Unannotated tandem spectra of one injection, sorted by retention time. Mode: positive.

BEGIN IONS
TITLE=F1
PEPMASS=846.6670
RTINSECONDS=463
184.0739 126
649.6324 21
661.6105 450
667.6396 60
788.6127 999
829.6893 62
END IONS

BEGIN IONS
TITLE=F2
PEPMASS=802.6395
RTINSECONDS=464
264.2691 95
265.2726 92
603.5897 106
604.5924 307
605.5487 155
621.5995 124
622.6040 371
640.6187 106
784.6535 999
802.6454 579
END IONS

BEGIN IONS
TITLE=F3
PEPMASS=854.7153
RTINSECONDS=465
59.0638 18
184.0736 88
616.5956 109
674.6279 28
778.6584 133
796.6133 43
796.6603 25
813.6429 30
813.7053 25
854.7097 999
END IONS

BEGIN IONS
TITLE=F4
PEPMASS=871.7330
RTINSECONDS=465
184.0741 154
686.6162 125
808.6588 29
813.6798 999
854.6984 27
END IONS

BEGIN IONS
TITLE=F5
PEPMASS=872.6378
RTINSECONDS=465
184.0737 112
687.6266 999
814.6324 641
872.6476 770
END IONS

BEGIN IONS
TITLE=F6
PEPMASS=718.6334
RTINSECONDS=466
100.1133 351
184.0720 307
339.2942 44
340.2979 92
341.2993 60
379.2846 53
577.5164 513
577.5533 134
603.5345 130
718.6298 999
END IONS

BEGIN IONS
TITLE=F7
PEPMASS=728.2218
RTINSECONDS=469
264.2661 44
310.3196 31
337.2723 67
339.2899 999
390.2722 464
392.2943 66
462.2921 58
464.3159 78
569.5233 24
587.5369 330
END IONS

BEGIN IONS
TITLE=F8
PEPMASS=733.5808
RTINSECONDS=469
339.2896 152
340.2929 319
341.2959 303
342.2988 131
392.2917 60
393.2960 146
394.2984 157
395.3018 64
592.5631 195
733.5804 999
END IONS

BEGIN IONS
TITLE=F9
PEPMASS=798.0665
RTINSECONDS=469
262.2541 195
263.2565 142
599.5930 123
601.6101 34
616.6028 65
617.6028 416
635.6143 43
657.5742 37
779.6558 999
780.6577 63
END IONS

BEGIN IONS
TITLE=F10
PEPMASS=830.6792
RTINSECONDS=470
184.0733 186
339.2892 52
340.2930 51
392.2920 36
687.6229 62
730.5674 44
731.5737 219
770.5280 122
772.6169 999
812.6771 216
END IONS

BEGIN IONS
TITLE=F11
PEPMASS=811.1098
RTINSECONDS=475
252.2687 60
264.2684 486
282.2791 83
612.6049 308
614.6215 61
630.6149 824
631.6207 139
648.6256 97
792.6646 999
793.6689 309
END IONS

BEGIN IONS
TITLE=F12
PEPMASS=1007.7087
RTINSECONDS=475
184.0734 135
813.6813 999
1007.7090 192
END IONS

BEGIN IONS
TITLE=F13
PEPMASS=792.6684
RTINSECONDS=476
252.2684 22
264.2689 194
282.2795 23
444.3320 7
600.6060 19
612.6059 141
614.6203 41
630.6149 71
790.1292 13
792.6647 999
END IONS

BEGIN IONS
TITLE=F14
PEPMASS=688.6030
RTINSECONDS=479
313.2742 89
341.3035 120
342.3105 87
343.3143 36
387.3098 33
415.3415 29
579.5332 29
653.5667 999
671.5708 70
688.5943 362
END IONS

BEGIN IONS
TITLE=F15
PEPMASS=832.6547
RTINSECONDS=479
184.0740 7
264.2683 11
617.6021 45
634.6084 9
635.6122 69
653.6248 7
774.6279 38
797.6646 183
815.6744 101
832.6576 999
END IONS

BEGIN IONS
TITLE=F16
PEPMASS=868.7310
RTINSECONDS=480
59.0638 42
184.0740 17
264.2698 41
612.6049 40
630.6148 148
648.6230 17
792.6655 333
810.6688 94
865.9423 11
868.7260 999
END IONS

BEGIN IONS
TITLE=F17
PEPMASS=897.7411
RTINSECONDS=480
184.0741 94
207.9981 102
264.2682 104
630.6172 338
648.6296 75
712.6248 235
792.6641 999
810.6805 579
839.6969 548
897.7444 411
END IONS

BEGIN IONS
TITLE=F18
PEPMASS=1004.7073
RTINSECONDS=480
116.9693 21
195.0366 267
264.2703 33
612.6053 38
630.6176 137
648.6208 41
792.6693 456
810.5945 27
810.6744 184
1004.7067 999
END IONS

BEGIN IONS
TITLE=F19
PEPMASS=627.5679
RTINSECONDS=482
59.0629 999
313.2755 613
339.2924 446
353.2689 615
354.2704 727
355.2845 640
356.2867 826
522.4624 420
550.4914 923
577.5074 561
END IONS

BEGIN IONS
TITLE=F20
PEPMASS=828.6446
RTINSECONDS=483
184.0730 90
262.2523 32
613.6071 44
630.6126 92
631.6189 146
648.6253 652
666.6359 999
793.6713 443
810.6699 102
811.6805 311
END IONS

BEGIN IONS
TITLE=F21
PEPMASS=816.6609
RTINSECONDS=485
125.0004 35
184.0734 395
184.9634 25
185.0759 98
552.4005 14
618.6020 17
636.6141 22
798.6693 70
814.0528 58
816.6535 999
END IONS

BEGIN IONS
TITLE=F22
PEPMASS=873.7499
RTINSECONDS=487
184.0729 177
624.6271 23
688.6261 288
815.6958 999
END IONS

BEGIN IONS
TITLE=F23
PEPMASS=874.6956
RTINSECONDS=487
184.0731 93
689.6402 999
816.6451 820
END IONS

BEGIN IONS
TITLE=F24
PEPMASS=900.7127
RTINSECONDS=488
184.0727 100
715.6544 120
842.6600 999
900.7057 300
END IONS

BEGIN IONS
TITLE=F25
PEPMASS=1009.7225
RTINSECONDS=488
184.0728 116
814.6827 22
815.6951 999
1009.7194 227
END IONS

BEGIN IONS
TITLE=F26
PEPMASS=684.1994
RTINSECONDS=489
207.0312 28
221.0842 51
266.9976 24
281.0535 32
341.0179 161
355.0684 127
359.0256 18
400.9790 22
429.0886 304
684.1992 999
END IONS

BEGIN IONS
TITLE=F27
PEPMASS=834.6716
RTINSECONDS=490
184.0726 54
185.0750 8
264.2658 10
417.3378 16
637.6295 65
654.6373 23
655.6389 137
693.6202 12
817.6882 134
834.6756 999
END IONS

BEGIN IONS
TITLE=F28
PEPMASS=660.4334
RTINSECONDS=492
250.2611 327
252.2667 44
262.2512 616
264.2659 663
276.2670 92
290.2831 94
339.2888 76
630.6239 520
642.6182 999
643.5746 70
END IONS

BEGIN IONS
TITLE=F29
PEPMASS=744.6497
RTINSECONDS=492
100.1136 181
184.0738 309
339.2898 999
353.3021 170
367.3166 89
397.3357 75
406.3083 491
462.2974 86
603.5416 876
709.5939 115
END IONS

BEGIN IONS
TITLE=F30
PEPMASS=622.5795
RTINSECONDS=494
245.2258 66
337.2719 858
339.2893 180
341.2986 95
342.3088 64
587.5366 999
604.5352 183
604.5948 390
605.5466 797
622.5746 157
END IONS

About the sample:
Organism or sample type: Mus musculus
Genotype: db/+ heterozygote
Strain: BL6 (C57BL/6J)
Treatment: high-fat diet (54% kcal lard)
Material: sciatic nerve
Time: 36 weeks of age
Method: QTOF positive mode
Dataset: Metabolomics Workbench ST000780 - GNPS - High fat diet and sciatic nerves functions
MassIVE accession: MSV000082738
